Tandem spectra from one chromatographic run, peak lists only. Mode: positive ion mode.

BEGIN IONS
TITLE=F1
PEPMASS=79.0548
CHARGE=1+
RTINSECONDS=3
79.0548 100
77.0390 9
71.0610 2
57.9246 1
53.0394 30
51.0237 7
END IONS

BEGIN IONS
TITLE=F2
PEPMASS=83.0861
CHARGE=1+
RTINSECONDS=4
83.0860 10
55.0550 100
53.0394 4
END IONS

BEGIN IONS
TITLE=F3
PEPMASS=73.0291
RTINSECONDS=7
73.0290 78
58.0421 4
55.0550 100
55.0186 4
53.0393 4
END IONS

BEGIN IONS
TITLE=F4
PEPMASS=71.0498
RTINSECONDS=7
71.0497 100
62.2955 2
62.2920 2
56.0502 2
53.0394 17
53.0029 4
END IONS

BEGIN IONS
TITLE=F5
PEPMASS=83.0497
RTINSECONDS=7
83.0497 43
55.0550 100
53.0393 5
END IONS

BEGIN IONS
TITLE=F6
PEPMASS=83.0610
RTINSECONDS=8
83.0608 16
55.0550 100
53.0393 5
END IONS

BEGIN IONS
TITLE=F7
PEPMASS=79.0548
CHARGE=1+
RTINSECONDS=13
79.0549 31
77.0394 3
77.0135 6
76.5156 16
74.9382 34
73.9382 3
72.9378 16
71.3317 3
67.5105 19
58.5054 3
57.9356 29
56.9655 100
53.0394 9
END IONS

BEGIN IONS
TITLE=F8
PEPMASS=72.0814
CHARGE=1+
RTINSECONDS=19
72.0814 71
57.0580 28
56.0502 5
55.0550 100
53.0394 4
END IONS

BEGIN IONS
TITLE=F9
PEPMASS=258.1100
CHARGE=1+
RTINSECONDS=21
258.1098 27
184.0733 10
124.9999 23
104.1073 100
98.9845 3
86.0969 16
71.0736 2
60.0815 8
END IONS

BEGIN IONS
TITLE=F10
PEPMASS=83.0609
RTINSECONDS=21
83.0609 100
71.0298 2
56.0502 4
55.0551 20
53.0538 1
END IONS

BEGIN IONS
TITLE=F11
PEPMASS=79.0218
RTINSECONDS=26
79.0218 100
63.9984 65
62.9906 2
62.0192 5
61.0113 22
56.9655 2
END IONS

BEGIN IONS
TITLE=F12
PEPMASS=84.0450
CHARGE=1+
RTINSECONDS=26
84.0449 100
67.0548 1
56.0502 20
END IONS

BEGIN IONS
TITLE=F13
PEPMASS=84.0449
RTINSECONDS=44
84.0449 100
56.0502 20
END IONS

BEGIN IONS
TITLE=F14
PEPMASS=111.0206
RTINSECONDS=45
106.0152 5
97.0099 57
94.0292 2
88.0047 100
83.0610 4
78.9994 3
77.0134 3
56.9656 4
55.0550 3
END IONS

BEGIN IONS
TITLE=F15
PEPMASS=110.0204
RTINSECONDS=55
96.0098 12
87.0045 100
82.0656 5
77.9993 13
72.9376 4
END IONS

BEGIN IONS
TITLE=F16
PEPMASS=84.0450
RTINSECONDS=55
84.0449 100
56.0502 20
END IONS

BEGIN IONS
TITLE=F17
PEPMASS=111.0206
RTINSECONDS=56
106.0153 4
97.0099 55
88.0047 100
83.0608 4
78.9993 3
77.0134 4
56.9656 3
END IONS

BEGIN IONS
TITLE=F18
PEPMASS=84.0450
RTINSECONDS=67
84.0449 100
56.0502 21
END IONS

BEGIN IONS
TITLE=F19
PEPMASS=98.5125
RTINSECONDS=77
96.0097 12
90.9481 7
87.0045 100
81.0705 2
77.9993 15
72.9377 13
71.0609 2
71.0498 5
70.0657 9
56.9655 66
55.0550 2
END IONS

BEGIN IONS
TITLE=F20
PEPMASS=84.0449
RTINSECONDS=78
84.0449 100
56.0502 20
END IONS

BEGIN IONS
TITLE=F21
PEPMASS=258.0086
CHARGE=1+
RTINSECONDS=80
252.9631 6
234.9919 6
234.9516 100
218.9978 5
217.9900 4
216.9820 6
131.0731 35
130.0654 6
104.1075 3
72.9377 5
71.9298 6
55.9351 17
END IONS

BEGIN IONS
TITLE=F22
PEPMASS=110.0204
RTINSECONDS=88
96.0098 14
90.9482 2
87.0045 100
82.0658 5
77.9993 10
72.9377 3
END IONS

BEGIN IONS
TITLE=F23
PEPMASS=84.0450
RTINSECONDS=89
84.0449 100
72.0286 1
56.0502 19
END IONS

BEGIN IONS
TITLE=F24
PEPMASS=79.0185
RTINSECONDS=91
79.0223 8
79.0183 4
76.5158 12
70.5525 4
67.5106 15
63.9984 5
58.5053 4
56.9656 100
END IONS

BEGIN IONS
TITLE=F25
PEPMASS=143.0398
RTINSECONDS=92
138.0343 6
125.0234 7
120.0238 100
118.9676 5
102.0133 11
97.0764 4
97.0651 4
97.0288 4
97.0081 32
78.9976 15
72.0814 3
69.0342 7
60.9871 5
55.0549 4
END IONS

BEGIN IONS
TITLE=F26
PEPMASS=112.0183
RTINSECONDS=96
107.0130 3
98.0076 54
97.0099 2
95.0242 2
89.0024 100
88.9690 4
88.9529 5
88.0046 5
84.0813 6
84.0449 3
77.0134 6
70.9584 9
70.9424 12
70.0657 5
68.0501 3
67.0549 2
56.9654 3
56.0503 2
END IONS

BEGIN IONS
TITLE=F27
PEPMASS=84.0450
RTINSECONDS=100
84.0449 100
72.0285 1
69.0579 1
56.0502 20
END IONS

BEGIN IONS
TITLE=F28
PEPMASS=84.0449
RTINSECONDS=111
84.0449 100
72.0286 1
56.0502 20
END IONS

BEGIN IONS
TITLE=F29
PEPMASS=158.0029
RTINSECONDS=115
158.0033 2
148.0186 2
134.9723 3
130.0083 2
125.0027 100
116.9609 3
112.0760 2
106.9923 64
97.0080 67
78.9976 24
75.9360 3
END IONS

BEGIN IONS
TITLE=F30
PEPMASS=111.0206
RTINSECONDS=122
106.0151 4
97.0099 50
88.0047 100
83.0608 3
78.9994 2
77.0133 3
56.9656 4
END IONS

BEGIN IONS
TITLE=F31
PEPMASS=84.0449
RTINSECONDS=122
84.0449 100
72.0285 1
60.9583 1
56.0502 20
END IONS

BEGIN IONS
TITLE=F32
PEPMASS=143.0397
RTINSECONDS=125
138.0345 6
125.0233 6
120.0237 100
118.9672 5
102.0134 10
97.0650 4
97.0287 4
97.0080 31
78.9975 12
72.0812 5
69.0340 8
60.9872 7
55.0550 3
END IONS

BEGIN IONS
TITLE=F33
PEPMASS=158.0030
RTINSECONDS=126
148.0183 2
134.9724 3
130.0078 2
125.0026 100
116.9611 4
112.0759 3
106.9922 63
97.0080 65
78.9976 23
75.9359 4
END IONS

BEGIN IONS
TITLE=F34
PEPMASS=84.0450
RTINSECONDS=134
84.0449 100
56.0502 19
END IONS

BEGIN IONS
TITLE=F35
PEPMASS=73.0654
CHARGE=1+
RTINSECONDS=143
73.0654 100
71.0299 2
70.6277 7
56.0502 3
55.0549 10
53.0030 1
END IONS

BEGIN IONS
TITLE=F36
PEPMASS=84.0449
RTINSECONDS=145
84.0449 100
56.0502 18
END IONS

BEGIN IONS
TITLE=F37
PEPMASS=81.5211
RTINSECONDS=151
79.0548 7
79.0184 3
56.9655 100
53.0393 3
END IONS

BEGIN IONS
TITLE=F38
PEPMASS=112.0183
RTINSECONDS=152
107.0127 3
100.0109 2
98.0077 60
97.0102 3
89.0024 100
88.9692 3
88.9529 2
88.0049 7
84.0813 4
84.0450 2
79.9971 3
77.0135 7
70.9585 6
70.9425 4
70.0659 3
56.9655 2
END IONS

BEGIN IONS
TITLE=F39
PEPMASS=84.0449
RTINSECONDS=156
84.0449 100
56.0502 21
END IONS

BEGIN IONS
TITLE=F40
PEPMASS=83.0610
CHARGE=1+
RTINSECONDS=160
83.0609 100
72.0284 3
71.0298 11
56.0502 2
55.0550 16
END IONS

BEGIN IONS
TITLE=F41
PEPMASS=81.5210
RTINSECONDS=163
79.0549 9
79.0187 5
56.9655 100
53.0394 3
END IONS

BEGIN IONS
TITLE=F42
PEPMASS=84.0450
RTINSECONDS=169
84.0449 100
56.0502 18
END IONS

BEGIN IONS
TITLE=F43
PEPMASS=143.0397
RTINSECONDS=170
138.0345 9
125.0231 4
120.0238 100
118.9676 7
102.0134 11
97.0650 3
97.0080 32
78.9976 17
69.0341 10
60.9873 6
55.0550 5
END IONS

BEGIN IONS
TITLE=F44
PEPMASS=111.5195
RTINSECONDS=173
106.0151 5
100.0116 4
98.0076 31
97.0099 57
89.0024 58
88.0047 100
78.9996 3
77.0133 8
70.9584 3
68.0082 4
56.9655 4
END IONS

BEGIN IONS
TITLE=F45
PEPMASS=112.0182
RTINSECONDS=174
100.0111 3
98.0076 59
97.0102 3
89.0024 100
88.9689 2
88.0047 8
84.0810 3
79.9969 3
77.0133 5
70.9585 6
70.0657 3
56.9656 2
END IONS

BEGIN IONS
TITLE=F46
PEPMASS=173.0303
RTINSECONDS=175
173.0294 5
150.0141 100
149.9786 16
149.9609 6
148.9770 13
132.0036 39
131.9682 13
130.9665 12
125.9612 8
122.0194 98
108.9511 5
107.9508 12
104.0091 5
99.0036 31
90.9481 9
89.9403 9
80.9931 5
72.9378 8
END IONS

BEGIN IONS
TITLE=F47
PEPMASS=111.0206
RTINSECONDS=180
106.0150 4
97.0099 59
88.0047 100
78.9992 3
77.0133 3
56.9655 3
END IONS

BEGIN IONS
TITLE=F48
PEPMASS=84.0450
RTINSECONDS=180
84.0449 100
56.0502 20
END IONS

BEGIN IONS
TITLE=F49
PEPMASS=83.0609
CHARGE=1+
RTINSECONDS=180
83.0609 100
75.8899 3
55.0550 6
END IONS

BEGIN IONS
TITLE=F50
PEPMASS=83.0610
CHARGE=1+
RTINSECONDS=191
83.0609 100
73.5133 3
70.5253 14
65.2694 3
59.6713 3
55.0550 13
51.8205 3
END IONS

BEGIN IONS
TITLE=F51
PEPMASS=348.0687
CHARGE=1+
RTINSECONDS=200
324.9983 9
307.0388 2
302.0373 26
297.0313 8
284.0262 22
279.0207 100
261.0102 61
226.8936 2
224.9901 3
208.8833 4
197.0490 6
105.0702 2
56.9655 3
END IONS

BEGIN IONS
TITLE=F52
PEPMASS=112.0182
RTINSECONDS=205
107.0127 4
100.0114 5
98.0076 66
97.0100 4
89.0024 100
88.9688 2
88.0049 4
84.0812 3
79.9971 2
77.0133 5
70.9583 5
59.9309 2
56.9654 2
END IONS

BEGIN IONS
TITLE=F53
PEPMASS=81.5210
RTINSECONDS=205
79.0549 23
56.9655 100
54.0346 4
53.0393 4
END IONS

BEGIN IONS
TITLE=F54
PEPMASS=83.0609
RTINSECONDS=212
83.0609 100
55.0549 11
54.9189 2
END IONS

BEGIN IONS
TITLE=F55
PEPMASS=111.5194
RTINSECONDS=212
100.0111 6
98.0076 31
97.0099 59
89.0023 58
88.0047 100
78.9996 3
77.0134 5
70.9585 3
57.9356 3
56.9656 4
END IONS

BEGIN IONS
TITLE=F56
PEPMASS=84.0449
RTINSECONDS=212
84.0449 100
56.0502 19
END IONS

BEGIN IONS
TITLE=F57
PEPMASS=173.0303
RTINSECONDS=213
173.0300 9
150.0142 93
149.9797 12
148.9771 9
145.0353 6
132.0037 35
131.9680 10
130.9665 9
125.9612 5
122.0194 100
108.9514 4
107.9507 8
104.0089 5
99.0037 30
97.0080 4
90.9481 5
89.9404 7
72.9377 6
END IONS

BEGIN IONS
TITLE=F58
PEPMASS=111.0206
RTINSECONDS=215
106.0152 3
100.0116 2
97.0099 49
88.0047 100
78.9994 4
77.0134 4
56.9656 2
END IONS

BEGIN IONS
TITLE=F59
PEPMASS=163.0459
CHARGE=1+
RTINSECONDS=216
163.0460 29
140.0298 59
139.9822 100
138.0344 4
122.0193 5
121.9572 2
116.9664 57
98.9559 11
84.9601 2
80.9456 30
END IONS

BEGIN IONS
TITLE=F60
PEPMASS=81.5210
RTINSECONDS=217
79.0548 28
56.9655 100
54.0346 13
53.0394 6
END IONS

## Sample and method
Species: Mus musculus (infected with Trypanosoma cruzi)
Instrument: Q Exactive
Study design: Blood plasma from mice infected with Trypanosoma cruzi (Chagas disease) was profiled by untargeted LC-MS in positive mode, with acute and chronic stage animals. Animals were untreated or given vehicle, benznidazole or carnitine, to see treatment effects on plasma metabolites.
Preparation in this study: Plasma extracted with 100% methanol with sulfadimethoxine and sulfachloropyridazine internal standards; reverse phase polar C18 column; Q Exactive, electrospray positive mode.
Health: acute Chagas disease
Method: polar C18, positive mode, Q Exactive
Material: blood plasma
Treatment: benznidazole
Extract: methanol (100%)
Latitude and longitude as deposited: 35.19 N, 97.44 W
Project: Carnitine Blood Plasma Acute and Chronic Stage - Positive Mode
